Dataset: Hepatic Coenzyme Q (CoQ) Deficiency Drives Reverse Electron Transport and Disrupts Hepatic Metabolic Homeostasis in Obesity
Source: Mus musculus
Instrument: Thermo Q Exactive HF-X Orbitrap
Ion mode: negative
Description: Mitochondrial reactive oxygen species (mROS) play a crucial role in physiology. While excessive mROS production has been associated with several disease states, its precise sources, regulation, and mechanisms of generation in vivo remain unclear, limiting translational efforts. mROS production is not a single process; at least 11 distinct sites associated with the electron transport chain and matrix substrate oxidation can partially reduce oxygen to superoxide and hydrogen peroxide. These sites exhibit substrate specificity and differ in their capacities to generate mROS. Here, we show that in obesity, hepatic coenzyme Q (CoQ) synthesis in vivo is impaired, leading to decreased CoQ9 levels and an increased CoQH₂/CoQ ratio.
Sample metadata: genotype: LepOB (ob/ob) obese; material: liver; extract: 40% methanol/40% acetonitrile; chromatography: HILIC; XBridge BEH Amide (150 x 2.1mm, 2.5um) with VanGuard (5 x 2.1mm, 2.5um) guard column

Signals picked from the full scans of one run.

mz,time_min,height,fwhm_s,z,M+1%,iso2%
192.052,7.13,2.3e4,36,-,-,-
267.877,7.13,2.0e4,13,-,-,-
120.017,7.13,1.9e4,18,-,-,-
368.919,7.13,1.9e4,7,-,-,-
130.087,7.13,1.7e4,25,-,-,-
254.060,7.13,1.7e4,13,-,-,-
217.948,7.13,1.6e4,9,-,-,-
197.994,7.13,1.6e4,5,-,-,-
145.014,7.15,8.4e4,14,-,-,-
214.798,7.15,7.6e4,18,-,-,-
240.964,7.15,7.2e4,41,-,-,-
212.800,7.15,7.1e4,20,-,-,-
346.929,7.15,7.0e4,42,-,-,-
301.907,7.15,3.0e4,24,-,-,-
216.924,7.15,2.9e4,18,-,-,-
259.091,7.15,2.8e4,7,-,-,-
474.941,7.15,2.4e4,20,-,-,-
458.825,7.15,2.1e4,17,-,-,-
315.893,7.15,2.1e4,17,-,-,-
440.814,7.15,2.0e4,6,-,-,-
235.920,7.17,6.7e4,26,-,-,-
294.904,7.17,6.1e4,21,-,-,-
202.033,7.17,3.7e4,7,-,-,-
330.662,7.17,3.7e4,7,-,-,-
215.950,7.17,3.7e4,10,-,-,-
254.927,7.17,3.1e4,28,-,-,-
370.890,7.17,3.1e4,14,-,-,-
155.947,7.17,2.6e4,20,-,-,-
259.917,7.17,2.5e4,20,-,-,-
292.946,7.17,2.5e4,20,-,-,-
90.028,7.17,1.7e4,10,-,-,-
286.974,7.19,1.5e5,47,-,-,-
200.054,7.19,1.4e5,9,-,-,-
173.958,7.19,9.6e4,22,1,14,-
216.796,7.19,4.5e4,13,-,-,-
144.976,7.19,3.8e4,20,-,-,-
400.868,7.19,3.2e4,18,-,-,-
198.954,7.19,3.1e4,36,-,-,-
332.660,7.19,3.1e4,8,-,-,-
326.909,7.19,2.6e4,20,-,-,-
222.036,7.19,2.6e4,7,-,-,-
278.711,7.19,1.9e4,8,-,-,-
410.882,7.19,1.8e4,13,-,-,-
76.970,7.22,2.1e5,11,-,-,-
103.957,7.24,1.5e5,9,-,-,-
171.139,7.24,3.8e4,49,-,-,-
273.008,7.26,1.2e5,15,-,-,-
321.023,7.26,1.0e5,15,-,-,-
214.049,7.26,6.9e4,8,-,-,-
181.917,7.26,6.8e4,9,-,-,-
258.957,7.26,3.4e4,51,-,-,-
147.093,7.26,3.3e4,38,-,-,-
306.083,7.26,2.8e4,8,-,-,-
382.985,7.28,2.0e5,10,1,14,23
121.030,7.28,1.9e5,40,-,-,-
395.116,7.28,1.6e5,10,-,-,-
99.972,7.28,1.6e5,32,-,-,-
244.958,7.28,1.6e5,18,-,-,-
101.072,7.28,1.5e5,5,-,-,-
503.146,7.28,1.3e5,10,-,-,-
243.030,7.28,1.3e5,14,-,-,-
180.924,7.28,1.3e5,49,-,-,-
380.989,7.28,1.2e5,13,-,-,-
87.045,7.28,1.1e5,67,-,-,-
109.041,7.28,1.1e5,7,-,-,-
153.933,7.28,9.9e4,11,-,-,-
325.014,7.28,8.8e4,10,-,-,-
329.087,7.28,7.9e4,9,-,-,-
400.996,7.28,7.8e4,11,-,-,-
363.102,7.28,7.3e4,16,-,-,-
84.045,7.28,6.8e4,7,-,-,-
207.830,7.28,6.5e4,16,-,-,-
144.631,7.28,6.4e4,6,-,-,-
251.838,7.28,6.2e4,65,-,-,-
201.019,7.28,6.1e4,14,-,-,-
147.020,7.28,6.1e4,184,-,-,-
417.098,7.28,6.0e4,11,-,-,-
157.872,7.28,5.5e4,36,-,-,-
314.110,7.28,5.4e4,10,-,-,-
385.054,7.28,5.2e4,16,-,-,-
145.495,7.28,4.8e4,9,-,-,-
140.986,7.28,4.4e4,64,-,-,-
308.099,7.28,4.3e4,10,-,-,-
155.932,7.28,3.9e4,11,-,-,-
185.155,7.28,3.7e4,18,-,-,-
324.018,7.28,3.6e4,8,-,-,-
98.025,7.28,3.3e4,15,-,-,-
97.041,7.28,3.0e4,13,-,-,-
182.940,7.28,2.9e4,27,-,-,-
132.020,7.28,2.8e4,75,-,-,-
226.802,7.28,2.4e4,9,-,-,-
187.061,7.28,2.3e4,21,-,-,-
272.891,7.28,2.2e4,19,-,-,-
98.954,7.28,2.1e4,44,-,-,-
125.036,7.30,2.0e5,13,-,-,-
203.834,7.30,1.8e5,52,-,-,-
205.833,7.30,1.5e5,49,-,-,-
71.014,7.30,1.3e5,12,-,-,-
357.077,7.30,1.2e5,13,-,-,-
230.039,7.30,1.1e5,13,-,-,-
206.984,7.30,9.8e4,9,-,-,-
817.268,7.30,8.9e4,5,-,-,-
389.099,7.30,8.7e4,11,-,-,-
261.003,7.30,8.0e4,7,-,-,-
643.197,7.30,7.7e4,6,-,-,-
563.167,7.30,7.4e4,9,-,-,-
179.038,7.30,7.4e4,79,-,-,-
116.918,7.30,7.3e4,18,-,-,-
329.078,7.30,7.2e4,6,-,-,-
475.147,7.30,7.2e4,9,-,-,-
487.178,7.30,6.8e4,13,-,-,-
411.081,7.30,4.8e4,9,-,-,-
557.150,7.30,4.7e4,8,-,-,-
229.026,7.30,4.5e4,9,-,-,-
498.114,7.30,4.5e4,8,-,-,-
477.119,7.30,4.4e4,10,-,-,-
140.987,7.30,4.2e4,17,-,-,-
203.021,7.30,4.0e4,17,-,-,-
326.018,7.30,3.9e4,8,-,-,-
133.077,7.30,3.8e4,65,-,-,-
497.138,7.30,3.6e4,8,-,-,-
391.071,7.30,3.1e4,11,-,-,-
132.840,7.30,3.0e4,42,-,-,-
351.060,7.30,2.8e4,10,-,-,-
173.009,7.30,2.7e4,20,-,-,-
115.921,7.30,2.7e4,9,-,-,-
671.197,7.32,4.2e4,6,-,-,-
471.102,7.32,4.0e4,11,-,-,-
355.051,7.32,3.3e4,13,-,-,-
412.066,7.32,3.2e4,9,-,-,-
433.063,7.32,2.8e4,14,-,-,-
243.976,7.32,2.7e4,8,-,-,-
277.974,7.32,1.7e4,21,-,-,-
187.107,7.34,1.6e5,106,-,-,-
82.030,7.34,1.3e5,50,-,-,-
145.126,7.34,9.4e4,10,-,-,-
353.053,7.34,7.4e4,13,-,-,-
107.025,7.34,7.2e4,10,-,-,-
273.886,7.34,6.7e4,25,-,-,-
176.817,7.34,6.2e4,60,-,-,-
138.965,7.34,5.8e4,44,-,-,-
201.855,7.34,5.2e4,43,-,-,-
246.956,7.34,5.1e4,14,-,-,-
182.922,7.34,3.8e4,17,-,-,-
134.837,7.34,3.1e4,20,-,-,-
94.975,7.34,2.6e4,40,-,-,-
112.986,7.34,2.3e4,48,-,-,-
265.021,7.34,2.2e4,14,-,-,-
137.927,7.34,2.2e4,9,-,-,-
202.946,7.34,1.7e4,27,-,-,-
136.967,7.36,1.5e5,31,-,-,-
309.068,7.36,1.1e5,14,-,-,-
207.036,7.36,8.5e4,14,-,-,-
116.899,7.36,7.7e4,46,-,-,-
289.039,7.36,7.2e4,24,-,-,-
149.108,7.36,6.8e4,76,-,-,-
181.917,7.36,6.7e4,5,-,-,-
336.098,7.36,5.2e4,11,-,-,-
203.853,7.36,4.3e4,47,-,-,-
224.804,7.36,3.9e4,22,-,-,-
330.662,7.36,3.7e4,11,-,-,-
243.039,7.36,3.4e4,14,-,-,-
145.130,7.36,3.4e4,10,-,-,-
142.979,7.36,2.2e4,10,-,-,-
86.025,7.36,1.9e4,14,-,-,-
131.071,7.36,1.7e4,20,-,-,-
96.009,7.36,1.6e4,18,-,-,-
325.033,7.38,5.0e4,15,-,-,-
361.074,7.38,4.8e4,13,-,-,-
439.080,7.38,4.5e4,11,-,-,-
355.011,7.38,4.2e4,18,-,-,-
216.796,7.38,3.7e4,10,-,-,-
397.069,7.38,3.5e4,13,-,-,-
232.925,7.38,2.2e4,6,-,-,-
182.955,7.40,1.8e5,57,-,-,-
293.176,7.40,5.3e4,30,-,-,-
331.050,7.40,4.2e4,19,-,-,-
313.001,7.40,3.0e4,19,-,-,-
348.994,7.40,2.4e4,19,-,-,-
134.894,7.40,2.4e4,20,-,-,-
140.956,7.40,1.9e4,15,-,-,-
137.918,7.40,1.9e4,28,-,-,-
407.036,7.40,1.7e4,16,-,-,-
114.920,7.42,1.6e5,52,-,-,-
179.919,7.42,1.5e5,95,-,-,-
229.044,7.42,9.7e4,19,-,-,-
238.757,7.42,6.9e4,32,-,-,-
181.917,7.42,6.3e4,6,-,-,-
570.216,7.42,4.7e4,6,-,-,-
182.922,7.42,4.1e4,22,-,-,-
319.078,7.42,4.1e4,15,-,-,-
142.999,7.42,3.7e4,11,-,-,-
365.026,7.42,3.4e4,14,-,-,-
135.093,7.42,2.9e4,62,-,-,-
417.322,7.42,2.6e4,17,-,-,-
276.714,7.42,2.4e4,13,-,-,-
157.051,7.42,2.3e4,18,-,-,-
181.960,7.42,1.7e4,37,-,-,-
278.711,7.42,1.6e4,7,-,-,-
76.970,7.44,1.7e5,14,-,-,-
155.874,7.44,1.7e5,44,-,-,-
103.957,7.44,1.6e5,31,-,-,-
145.031,7.44,9.1e4,10,-,-,-
145.095,7.44,8.6e4,11,-,-,-
118.897,7.44,3.6e4,47,-,-,-
159.869,7.44,2.9e4,28,-,-,-
197.058,7.44,2.3e4,12,-,-,-
134.895,7.44,2.2e4,19,-,-,-
168.043,7.44,1.9e4,6,-,-,-
253.010,7.47,2.1e5,9,-,-,-
398.120,7.47,1.8e5,8,-,-,-
135.030,7.47,1.6e5,6,-,-,-
78.966,7.47,8.2e4,10,-,-,-
197.022,7.47,7.8e4,8,-,-,-
256.096,7.47,7.4e4,8,-,-,-
145.051,7.47,7.1e4,29,-,-,-
339.058,7.47,5.9e4,8,-,-,-
484.168,7.47,3.2e4,6,-,-,-
474.106,7.47,3.1e4,5,-,-,-
219.176,7.47,2.5e4,78,-,-,-
192.052,7.47,2.4e4,14,-,-,-
422.081,7.47,2.3e4,5,-,-,-
159.030,7.47,2.2e4,10,-,-,-
332.660,7.47,2.2e4,12,-,-,-
192.988,7.49,1.3e5,8,-,-,-
78.959,7.49,6.1e4,6,-,-,-
152.996,7.49,5.9e4,9,-,-,-
157.872,7.49,5.6e4,38,-,-,-
400.099,7.49,4.9e4,8,-,-,-
292.950,7.49,3.0e4,11,-,-,-
340.078,7.49,2.9e4,5,-,-,-
277.054,7.49,2.2e4,14,-,-,-
134.046,7.49,2.1e4,20,-,-,-
207.004,7.49,2.1e4,5,-,-,-
352.084,7.49,1.8e4,6,-,-,-
194.952,7.49,1.8e4,9,-,-,-
132.982,7.51,1.3e5,8,-,-,-
187.109,7.51,6.9e4,6,-,-,-
274.992,7.51,4.6e4,8,-,-,-
305.064,7.51,3.3e4,10,-,-,-
256.981,7.51,2.7e4,5,-,-,-
333.059,7.51,2.5e4,9,-,-,-
217.033,7.51,2.4e4,17,-,-,-
335.075,7.51,2.2e4,10,-,-,-
294.947,7.51,2.2e4,10,-,-,-
181.917,7.53,4.7e4,6,-,-,-
245.114,7.53,3.0e4,9,-,-,-
207.015,7.53,2.8e4,10,-,-,-
85.008,7.53,2.3e4,56,-,-,-
228.205,7.53,2.2e4,72,-,-,-
268.851,7.53,1.9e4,43,-,-,-
135.030,7.55,2.1e5,10,-,-,-
235.920,7.57,5.1e4,26,-,-,-
198.990,7.57,4.8e4,23,-,-,-
272.086,7.57,4.5e4,10,-,-,-
267.072,7.57,3.4e4,10,-,-,-
178.979,7.57,2.5e4,28,-,-,-
216.924,7.57,2.3e4,22,-,-,-
228.997,7.57,2.0e4,10,-,-,-
200.893,7.57,1.7e4,16,-,-,-
132.982,7.59,1.7e5,11,-,-,-
316.889,7.59,1.3e5,21,1,20,-
90.971,7.59,5.9e4,19,-,-,-
262.948,7.59,3.9e4,19,-,-,-
295.941,7.59,2.5e4,34,-,-,-
378.972,7.59,2.4e4,15,-,-,-
380.847,7.59,2.4e4,24,-,-,-
290.903,7.59,2.0e4,12,-,-,-
395.004,7.59,1.9e4,13,-,-,-
260.071,7.61,2.5e4,5,-,-,-
72.009,7.61,1.9e4,11,-,-,-
143.035,7.61,1.6e4,35,-,-,-
173.958,7.64,1.1e5,28,-,-,-
188.940,7.64,1.0e5,45,-,-,-
314.893,7.64,8.2e4,23,-,-,-
376.856,7.64,5.8e4,20,1,28,103
201.934,7.64,4.3e4,13,-,-,-
278.001,7.64,3.9e4,13,-,-,-
231.060,7.64,3.7e4,10,-,-,-
392.938,7.64,2.9e4,41,-,-,-
189.013,7.64,2.7e4,7,-,-,-
188.018,7.64,2.6e4,9,-,-,-
208.020,7.64,2.6e4,12,-,-,-
336.776,7.64,2.6e4,40,-,-,-
220.945,7.64,2.3e4,43,-,-,-
434.949,7.64,1.9e4,11,-,-,-
446.152,7.64,1.8e4,10,-,-,-
208.935,7.64,1.8e4,23,-,-,-
410.987,7.64,1.8e4,12,-,-,-
145.014,7.64,1.7e4,20,-,-,-
141.078,7.64,1.7e4,48,-,-,-
343.125,7.64,1.7e4,5,-,-,-
246.981,7.66,1.5e5,48,-,-,-
186.039,7.66,1.3e5,11,-,-,-
162.960,7.66,1.3e5,45,-,-,-
232.925,7.66,1.2e5,23,-,-,-
352.946,7.66,5.5e4,45,-,-,-
346.929,7.66,5.3e4,46,-,-,-
296.883,7.66,5.1e4,20,-,-,-
328.984,7.66,5.1e4,44,-,-,-
144.028,7.66,4.9e4,13,-,-,-
294.904,7.66,4.5e4,43,-,-,-
198.954,7.66,4.1e4,43,-,-,-
304.918,7.66,3.9e4,44,-,-,-
374.860,7.66,3.9e4,20,-,-,-
202.072,7.66,3.7e4,7,-,-,-
175.953,7.66,3.6e4,21,-,-,-
159.887,7.66,3.5e4,30,-,-,-
301.907,7.66,3.2e4,25,-,-,-
144.976,7.66,3.1e4,20,-,-,-
294.887,7.66,3.1e4,19,-,-,-
231.982,7.66,2.8e4,12,-,-,-
452.893,7.66,2.6e4,9,-,-,-
206.950,7.66,2.3e4,34,-,-,-
161.057,7.66,2.3e4,11,-,-,-
404.104,7.66,2.2e4,22,-,-,-
141.109,7.66,1.9e4,9,-,-,-
468.924,7.66,1.8e4,11,-,-,-
486.973,7.66,1.8e4,6,-,-,-
421.002,7.66,1.7e4,7,-,-,-
328.879,7.66,1.7e4,10,-,-,-
444.963,7.71,2.0e4,11,-,-,-
239.945,7.71,1.9e4,29,-,-,-
317.922,7.73,4.9e4,24,-,-,-
181.917,7.73,4.5e4,9,-,-,-
238.878,7.73,3.0e4,58,-,-,-
121.013,7.73,1.7e4,40,-,-,-
111.009,7.73,1.6e4,14,-,-,-
320.060,7.73,1.6e4,9,-,-,-
193.084,7.75,3.7e4,12,-,-,-
256.922,7.75,3.3e4,24,-,-,-
182.989,7.75,2.7e4,39,-,-,-
315.893,7.75,1.8e4,23,-,-,-
117.056,7.75,1.6e4,35,-,-,-
121.030,7.77,1.6e5,125,-,-,-
236.031,7.77,1.6e5,8,-,-,-
318.034,7.77,1.0e5,8,-,-,-
535.151,7.77,1.0e5,9,1,25,-
378.055,7.77,5.9e4,8,-,-,-
341.995,7.77,3.6e4,8,-,-,-
451.086,7.77,3.5e4,5,-,-,-
372.038,7.77,3.2e4,7,-,-,-
192.888,7.77,2.9e4,9,-,-,-
299.912,7.77,2.4e4,17,-,-,-
135.971,7.77,2.1e4,26,-,-,-
192.938,7.77,2.0e4,9,-,-,-
180.813,7.77,1.7e4,20,-,-,-
448.969,7.77,1.7e4,9,-,-,-
314.978,7.77,1.6e4,9,-,-,-
101.024,7.80,7.6e4,15,-,-,-
376.136,7.80,7.3e4,9,-,-,-
430.073,7.80,6.8e4,7,-,-,-
263.013,7.80,3.6e4,48,-,-,-
408.091,7.80,3.5e4,5,-,-,-
290.934,7.80,3.4e4,8,-,-,-
140.987,7.80,3.3e4,19,-,-,-
358.026,7.80,3.0e4,8,-,-,-
221.067,7.80,2.6e4,21,-,-,-
319.918,7.80,2.5e4,23,-,-,-
127.001,7.80,2.2e4,24,-,-,-
140.981,7.80,2.0e4,12,-,-,-
78.959,7.80,1.8e4,5,-,-,-
96.009,7.80,1.7e4,26,-,-,-
175.025,7.82,1.8e5,11,-,-,-
82.030,7.82,1.0e5,20,-,-,-
154.996,7.82,9.6e4,12,-,-,-
85.030,7.82,9.3e4,22,-,-,-
72.993,7.82,9.0e4,12,-,-,-
409.060,7.82,8.9e4,7,-,-,-
215.017,7.82,8.7e4,9,-,-,-
341.109,7.82,8.7e4,14,-,-,-
383.114,7.82,8.2e4,9,-,-,-
216.916,7.82,7.3e4,11,-,-,-
357.042,7.82,6.5e4,9,-,-,-
163.025,7.82,6.2e4,14,-,-,-
144.067,7.82,5.4e4,12,-,-,-
278.013,7.82,5.3e4,12,-,-,-
372.953,7.82,5.0e4,12,-,-,-
181.917,7.82,4.8e4,12,-,-,-
401.130,7.82,4.6e4,20,-,-,-
74.033,7.82,3.7e4,20,-,-,-
170.046,7.82,3.6e4,12,-,-,-
182.922,7.82,3.5e4,15,-,-,-
229.181,7.82,3.3e4,105,-,-,-
254.961,7.82,2.5e4,47,-,-,-
146.908,7.82,2.5e4,54,-,-,-
351.025,7.82,2.3e4,7,-,-,-
292.931,7.82,2.1e4,7,-,-,-
356.938,7.82,2.0e4,10,-,-,-
149.046,7.82,1.9e4,8,-,-,-
119.061,7.82,1.8e4,35,-,-,-
71.014,7.84,6.7e4,15,-,-,-
119.024,7.84,6.2e4,12,-,-,-
363.098,7.84,3.8e4,10,-,-,-
210.038,7.84,3.3e4,12,-,-,-
116.996,7.84,3.3e4,11,-,-,-
117.042,7.84,3.1e4,10,-,-,-
354.943,7.84,2.9e4,10,-,-,-
95.014,7.84,2.6e4,11,-,-,-
132.038,7.84,2.6e4,16,-,-,-
